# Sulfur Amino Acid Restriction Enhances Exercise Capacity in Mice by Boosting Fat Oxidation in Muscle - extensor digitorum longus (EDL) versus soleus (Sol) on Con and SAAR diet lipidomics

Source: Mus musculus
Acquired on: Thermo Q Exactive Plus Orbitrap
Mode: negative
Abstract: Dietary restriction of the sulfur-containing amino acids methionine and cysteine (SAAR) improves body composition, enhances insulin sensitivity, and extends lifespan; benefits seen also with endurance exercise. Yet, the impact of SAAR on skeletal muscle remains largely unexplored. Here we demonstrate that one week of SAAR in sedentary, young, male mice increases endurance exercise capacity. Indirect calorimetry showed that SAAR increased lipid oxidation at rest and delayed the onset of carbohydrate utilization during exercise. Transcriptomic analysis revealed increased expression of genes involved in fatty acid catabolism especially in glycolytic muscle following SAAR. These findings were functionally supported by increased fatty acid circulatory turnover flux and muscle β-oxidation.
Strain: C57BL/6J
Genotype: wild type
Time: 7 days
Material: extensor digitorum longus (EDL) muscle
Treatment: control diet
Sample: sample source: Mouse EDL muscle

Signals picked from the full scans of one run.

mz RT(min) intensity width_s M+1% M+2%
281.403 11.13 4.0e5 15 - -
537.489 11.13 3.9e5 11 35 -
493.346 11.13 3.8e5 8 29 25
579.500 11.13 2.3e5 21 - -
327.291 11.13 2.1e5 10 - -
854.448 11.13 2.1e5 8 53 38
271.228 11.13 1.3e5 59 - -
567.518 11.16 5.3e5 7 30 -
395.353 11.16 2.8e5 13 32 -
617.382 11.16 2.3e5 8 35 -
344.286 11.16 2.2e5 11 - -
347.258 11.16 2.0e5 8 - -
609.511 11.16 2.0e5 21 48 -
321.280 11.16 1.6e5 27 - -
341.179 11.16 1.4e5 7 - -
441.263 11.16 1.3e5 8 - -
359.278 11.16 1.2e5 8 - -
241.108 11.16 1.2e5 21 - -
466.369 11.18 1.0e6 10 42 9
345.282 11.18 9.8e5 11 21 -
563.505 11.18 3.7e5 10 40 -
385.186 11.18 3.0e5 11 - -
445.256 11.18 2.6e5 8 29 -
511.274 11.18 2.6e5 8 32 -
399.252 11.18 2.5e5 24 - -
263.950 11.18 2.3e5 28 - -
838.525 11.18 2.0e5 42 52 -
529.366 11.18 2.0e5 8 - -
981.861 11.18 1.9e5 11 75 -
554.386 11.18 1.9e5 10 47 -
502.346 11.18 1.7e5 8 - -
590.362 11.18 1.7e5 7 - -
399.215 11.18 1.7e5 8 - -
566.521 11.18 1.5e5 6 - -
465.009 11.18 1.4e5 39 - -
345.263 11.18 1.3e5 7 - -
600.485 11.18 1.3e5 13 - -
387.253 11.18 1.3e5 18 - -
416.022 11.18 1.2e5 38 - -
319.301 11.18 1.2e5 7 - -
547.473 11.18 1.2e5 14 - -
874.580 11.20 5.4e5 27 42 -
638.441 11.20 3.5e5 10 37 -
257.819 11.20 2.1e5 56 - -
818.535 11.20 1.5e5 17 58 -
527.395 11.20 1.4e5 8 - -
355.265 11.23 3.4e5 11 25 -
615.443 11.23 2.1e5 10 52 -
436.299 11.23 1.4e5 8 - -
555.517 11.25 1.5e5 7 - -
339.269 11.25 1.3e5 27 - -
463.416 11.27 4.0e5 24 38 -
455.354 11.27 2.4e5 11 24 -
605.406 11.27 2.3e5 10 38 -
983.566 11.27 2.1e5 11 68 46
551.505 11.27 1.3e5 11 - -
468.089 11.30 4.1e5 10 23 60
418.297 11.30 3.6e5 10 28 -
437.400 11.30 3.4e5 14 23 -
269.389 11.30 2.6e5 8 - -
310.275 11.30 2.5e5 10 - -
223.029 11.30 2.1e5 10 - -
922.582 11.30 1.8e5 18 - -
453.338 11.30 1.2e5 21 - -
306.252 11.32 3.6e5 10 - -
776.488 11.32 1.7e5 18 50 -
558.438 11.32 1.2e5 11 - -
453.395 11.32 1.2e5 29 - -
664.457 11.32 1.2e5 10 - -
501.408 11.34 4.4e5 10 34 39
528.427 11.34 3.2e5 11 32 -
547.435 11.34 1.5e5 11 - -
804.517 11.34 1.2e5 18 - -
418.333 11.37 1.3e5 8 - -
865.503 11.39 9.7e5 11 61 21
817.503 11.39 8.3e5 10 54 14
769.503 11.39 4.6e5 11 51 15
598.469 11.39 2.1e5 15 34 -
535.473 11.42 7.7e5 15 40 -
626.272 11.42 7.3e5 10 32 8
323.296 11.42 6.9e5 11 24 -
820.514 11.42 5.4e5 17 54 -
389.270 11.42 4.1e5 10 27 -
876.598 11.42 2.2e5 18 - -
841.504 11.42 2.1e5 11 53 -
425.364 11.42 1.2e5 14 - -
655.422 11.44 5.7e5 20 47 11
481.463 11.44 2.4e5 11 42 -
793.504 11.44 1.6e5 13 - -
509.421 11.44 1.4e5 17 - -
427.322 11.44 1.4e5 11 - -
355.286 11.46 7.6e5 22 25 -
539.505 11.46 5.2e5 8 35 -
969.861 11.46 4.6e5 10 63 21
433.255 11.46 3.2e5 10 28 -
841.629 11.46 1.7e5 61 - -
463.012 11.46 1.7e5 38 - -
270.395 11.46 1.4e5 8 - -
402.302 11.46 1.3e5 8 - -
255.822 11.49 2.3e5 59 - -
561.487 11.49 2.2e5 8 39 -
975.546 11.49 2.0e5 10 57 -
961.569 11.49 1.4e5 11 73 -
515.258 11.49 1.3e5 10 - -
967.572 11.49 1.3e5 15 57 48
311.296 11.51 1.1e6 24 21 -
607.422 11.51 1.4e5 13 - -
466.073 11.53 4.3e5 10 26 61
353.306 11.53 1.5e5 13 - -
931.594 11.56 2.3e5 10 69 -
319.264 11.56 2.2e5 41 - -
403.264 11.56 2.1e5 10 24 -
834.586 11.56 1.3e5 14 50 -
369.301 11.58 7.1e5 11 27 -
509.458 11.58 4.3e5 10 32 -
343.264 11.58 1.7e5 14 - -
479.447 11.63 1.1e6 7 35 -
778.504 11.63 7.7e5 16 45 -
880.572 11.63 3.6e5 28 - -
623.527 11.63 3.6e5 20 40 -
708.014 11.63 3.0e5 62 - -
593.516 11.63 2.8e5 23 - -
745.504 11.63 2.2e5 14 45 -
339.302 11.63 1.7e5 7 - -
471.333 11.63 1.5e5 11 - -
406.278 11.63 1.5e5 6 - -
383.354 11.63 1.4e5 24 - -
542.443 11.63 1.3e5 7 - -
579.133 11.63 1.2e5 10 - -
411.385 11.65 1.3e5 14 - -
860.591 11.72 6.7e5 47 - -
806.533 11.72 6.6e5 10 56 13
872.567 11.72 6.0e5 9 53 -
734.311 11.72 5.9e5 7 30 -
693.473 11.72 4.0e5 10 41 -
337.312 11.72 3.8e5 10 25 -
595.531 11.72 3.2e5 10 38 -
565.521 11.72 2.9e5 14 47 -
523.401 11.72 1.6e5 13 - -
357.280 11.72 1.4e5 16 - -
802.503 11.72 1.3e5 25 45 -
628.517 11.72 1.2e5 13 42 -
876.598 11.74 4.7e5 18 55 -
750.307 11.74 2.2e5 9 31 -
945.574 11.77 1.7e5 8 - -
743.488 11.79 3.5e5 13 39 -
878.499 11.79 3.3e5 16 57 -
789.495 11.79 1.5e5 10 45 -
654.303 11.82 1.2e6 10 31 5
297.280 11.82 7.7e5 18 26 -
780.517 11.82 1.6e5 18 - -
818.500 11.82 1.4e5 13 - -
611.414 11.82 1.2e5 17 - -
896.567 11.84 9.4e5 11 58 -
915.548 11.84 5.7e5 10 56 17
867.519 11.84 1.8e5 10 - -
830.498 11.86 3.0e5 13 81 -
918.522 11.86 1.5e5 10 56 -
327.291 11.86 1.2e5 10 - -
518.243 11.89 7.3e5 8 35 14
439.215 11.89 3.7e5 11 33 -
705.017 11.89 2.3e5 65 - -
537.251 11.89 2.3e5 8 - -
911.504 11.89 1.8e5 7 - -
912.506 11.89 1.7e5 6 - -
385.157 11.89 1.6e5 7 - -
495.219 11.89 1.2e5 10 - -
878.606 11.89 1.2e5 16 - -
385.169 11.91 4.6e5 11 26 18
924.597 11.91 4.4e5 8 57 -
795.520 11.91 2.4e5 10 - -
454.940 11.91 2.0e5 8 - -
719.487 11.93 1.1e6 11 54 11
463.380 11.93 3.2e5 14 33 -
774.530 11.93 2.9e5 7 - -
769.503 11.93 2.0e5 7 57 -
353.307 11.93 1.9e5 7 - -
407.314 11.93 1.7e5 7 - -
808.512 11.93 1.5e5 13 - -
359.296 11.93 1.3e5 18 - -
513.343 11.96 7.0e5 8 - -
467.104 11.96 3.5e5 12 23 62
397.369 11.96 1.4e5 24 - -
402.301 11.98 1.1e6 8 - -
880.514 11.98 9.7e5 11 - -
739.519 11.98 9.2e5 6 57 -
402.338 11.98 3.6e5 7 - -
523.472 11.98 3.2e5 15 - -
750.306 11.98 2.4e5 7 - -
397.332 11.98 1.6e5 4 - -
416.317 12.00 9.2e5 14 - -
220.147 12.00 6.9e5 18 - -
221.889 12.00 6.8e5 12 - -
958.560 12.00 5.1e5 7 - -
474.286 12.00 3.6e5 21 - -
858.522 12.00 3.6e5 11 - -
423.385 12.00 3.3e5 25 - -
449.102 12.00 2.0e5 12 - -
482.364 12.03 1.1e6 8 30 -
977.773 12.03 9.0e5 7 - -
655.421 12.03 6.6e5 8 - -
814.503 12.03 6.1e5 8 - -
349.273 12.03 5.4e5 8 - -
423.223 12.03 5.1e5 8 - -
813.538 12.03 4.9e5 12 - -
451.251 12.03 4.7e5 7 - -
455.353 12.03 2.2e5 22 - -
279.163 12.05 1.1e6 10 - -
581.515 12.05 9.4e5 8 - -
493.463 12.05 8.7e5 11 25 -
250.054 12.05 8.6e5 8 - -
685.396 12.05 7.6e5 14 39 -
321.210 12.05 7.4e5 8 - -
221.155 12.05 6.2e5 10 - -
997.763 12.05 6.1e5 11 - -
567.961 12.05 6.1e5 10 - -
739.406 12.05 5.6e5 12 - -
283.719 12.05 4.2e5 14 - -
566.523 12.05 3.4e5 14 - -
441.252 12.05 3.0e5 14 - -
388.273 12.07 1.2e6 7 - -
458.145 12.07 1.1e6 12 - -
857.518 12.07 1.0e6 11 - -
459.143 12.07 9.8e5 14 - -
753.524 12.07 9.3e5 12 - -
613.539 12.07 8.9e5 8 - -
567.103 12.07 8.5e5 7 - -
282.808 12.07 8.0e5 10 - -
381.242 12.07 7.9e5 12 - -
653.534 12.07 7.8e5 7 35 -
287.994 12.07 7.6e5 123 - -
301.217 12.07 7.4e5 10 - -
931.592 12.07 7.3e5 11 94 -
379.252 12.07 7.3e5 14 - -
397.226 12.07 6.5e5 7 - -
337.205 12.07 6.4e5 10 - -
563.504 12.07 6.3e5 10 - -
383.316 12.07 6.3e5 8 - -
269.212 12.07 5.9e5 29 - -
288.031 12.07 5.0e5 12 - -
747.650 12.07 2.8e5 12 - -
967.881 12.07 1.8e5 10 - -
695.584 12.07 1.7e5 15 - -
299.201 12.09 1.1e6 11 - -
512.245 12.09 1.0e6 10 28 -
313.217 12.09 9.9e5 15 - -
473.282 12.09 9.4e5 22 - -
457.144 12.09 6.5e5 11 - -
595.530 12.09 5.4e5 8 37 -
341.109 12.09 5.2e5 31 - -
409.369 12.09 4.8e5 11 - -
457.368 12.09 4.7e5 7 - -
242.176 12.09 4.2e5 12 - -
701.500 12.09 2.4e5 7 - -
436.205 12.09 2.2e5 11 - -
523.400 12.09 2.0e5 14 - -
968.885 12.09 2.0e5 10 - -
459.328 12.09 1.8e5 11 - -
455.146 12.12 9.0e5 12 - -
477.431 12.12 7.2e5 8 25 -
509.494 12.12 5.8e5 11 - -
579.535 12.12 5.1e5 8 - -
717.299 12.12 4.8e5 7 - -
621.547 12.12 4.8e5 10 41 -
309.102 12.12 4.6e5 14 - -
448.274 12.12 4.5e5 17 - -
565.520 12.12 3.9e5 15 - -
978.778 12.12 3.9e5 11 - -
609.546 12.12 2.9e5 12 - -
448.099 12.14 1.1e6 15 - -
463.146 12.14 5.6e5 12 - -
460.145 12.14 5.4e5 15 - -
965.760 12.14 5.0e5 6 - -
341.223 12.14 4.9e5 8 - -
395.244 12.14 3.3e5 32 - -
732.294 12.14 3.0e5 8 - -
659.452 12.14 2.3e5 6 - -
219.892 12.16 4.9e5 15 - -
920.884 12.16 3.3e5 7 - -
236.105 12.16 3.3e5 32 - -
754.527 12.16 3.0e5 7 - -
605.492 12.16 2.3e5 12 - -
646.221 12.16 2.0e5 6 - -
323.295 12.16 2.0e5 7 - -
671.586 12.19 1.0e6 13 50 31
273.135 12.19 9.9e5 10 - -
339.270 12.19 6.7e5 28 27 -
560.447 12.19 2.7e5 6 38 -
656.424 12.19 2.5e5 10 - -
421.299 12.19 2.3e5 8 - -
656.309 12.19 2.1e5 11 - -
760.515 12.19 2.0e5 8 - -
211.134 12.19 1.3e5 53 - -
698.606 12.21 1.1e6 11 55 12
451.343 12.21 8.3e5 10 31 -
734.310 12.21 6.2e5 10 32 -
816.520 12.21 2.9e5 7 51 -
872.568 12.21 2.8e5 6 49 -
958.561 12.21 2.6e5 6 - -
381.229 12.21 2.6e5 19 - -
733.550 12.21 2.6e5 7 - -
582.417 12.21 2.6e5 7 43 -
621.372 12.21 2.5e5 8 - -
463.345 12.21 1.9e5 7 - -
509.348 12.21 1.3e5 7 - -
494.401 12.23 9.4e5 10 41 -
907.535 12.23 6.5e5 10 48 -
269.249 12.23 3.5e5 63 - -
595.567 12.23 2.0e5 7 - -
499.364 12.23 1.8e5 10 - -
924.597 12.23 1.7e5 7 66 -
593.551 12.23 1.7e5 6 - -
813.597 12.23 1.6e5 7 59 -
383.295 12.23 1.5e5 7 - -
797.536 12.23 1.5e5 7 - -
575.505 12.23 1.4e5 6 - -
688.269 12.23 1.4e5 6 - -
681.393 12.23 1.3e5 7 - -
666.473 12.26 4.0e5 7 40 -
859.535 12.26 3.5e5 17 - -
795.593 12.26 2.8e5 14 63 -
939.850 12.26 2.8e5 10 73 -
987.620 12.26 2.7e5 10 70 -
750.305 12.26 2.7e5 10 - -
393.299 12.26 2.6e5 7 - -
827.506 12.26 1.9e5 8 - -
484.343 12.26 1.9e5 7 - -
421.331 12.26 1.4e5 13 - -
960.765 12.26 1.3e5 6 - -
793.503 12.28 5.8e5 10 55 -
295.264 12.28 4.8e5 8 24 -
769.503 12.28 3.7e5 10 43 -
798.532 12.28 2.9e5 8 - -
809.518 12.28 2.8e5 15 - -
391.284 12.28 1.9e5 11 - -
784.514 12.28 1.6e5 18 - -
596.569 12.28 1.5e5 13 - -
790.504 12.30 8.7e5 10 46 16
597.564 12.30 5.0e5 10 39 -
951.525 12.30 4.2e5 11 56 59
858.530 12.30 3.0e5 14 - -
913.584 12.30 1.6e5 7 - -
818.519 12.30 1.4e5 10 - -
904.572 12.33 4.3e5 11 54 -
600.485 12.33 3.0e5 8 - -
413.218 12.33 2.7e5 11 - -
454.265 12.33 2.4e5 10 - -
419.296 12.33 2.0e5 11 45 -
469.294 12.33 1.7e5 8 - -
967.758 12.33 1.6e5 11 - -
735.270 12.33 1.5e5 7 - -
868.533 12.33 1.2e5 15 68 -
732.295 12.35 8.9e5 8 29 -
372.317 12.35 6.7e5 11 - -
349.269 12.35 3.8e5 8 - -
427.246 12.35 3.8e5 8 31 45
375.289 12.35 3.7e5 8 - -
640.517 12.35 3.0e5 14 35 -
263.950 12.35 2.8e5 43 - -
359.296 12.35 2.2e5 17 - -
369.211 12.35 2.1e5 8 - -
374.294 12.35 1.9e5 8 - -
387.309 12.35 1.9e5 8 - -
245.103 12.35 1.6e5 15 - -
627.573 12.35 1.6e5 6 - -
890.555 12.35 1.5e5 18 51 -
496.312 12.35 1.5e5 10 - -
215.093 12.35 1.5e5 54 - -
257.819 12.35 1.3e5 31 - -
415.285 12.35 1.3e5 10 - -
543.455 12.37 7.4e5 10 36 28
479.447 12.37 2.4e5 14 - -
639.263 12.37 2.1e5 13 52 52
613.499 12.37 1.3e5 11 - -
773.535 12.40 9.6e5 11 58 21
570.475 12.40 7.4e5 8 35 -
505.463 12.40 2.6e5 25 48 -
446.328 12.40 1.7e5 10 - -
589.482 12.40 1.4e5 8 - -
666.281 12.40 1.3e5 8 - -
577.521 12.42 6.6e5 15 38 -
484.306 12.42 6.1e5 10 34 -
909.550 12.42 2.5e5 11 - -
733.504 12.42 1.8e5 13 - -
906.530 12.42 1.2e5 18 - -
832.514 12.44 1.1e6 20 51 -
810.529 12.44 5.5e5 13 47 -
383.317 12.44 5.0e5 27 - -
422.320 12.44 3.1e5 10 35 32
808.510 12.44 1.9e5 35 - -
895.536 12.44 1.3e5 10 - -
604.175 12.44 1.2e5 7 - -
882.530 12.47 1.3e6 17 - -
446.364 12.47 1.0e6 8 34 -
771.519 12.47 8.9e5 14 52 -
896.568 12.47 6.5e5 10 58 18
523.510 12.47 2.2e5 11 34 -
464.294 12.47 1.8e5 8 - -
670.615 12.47 1.5e5 10 - -
551.469 12.47 1.3e5 28 - -
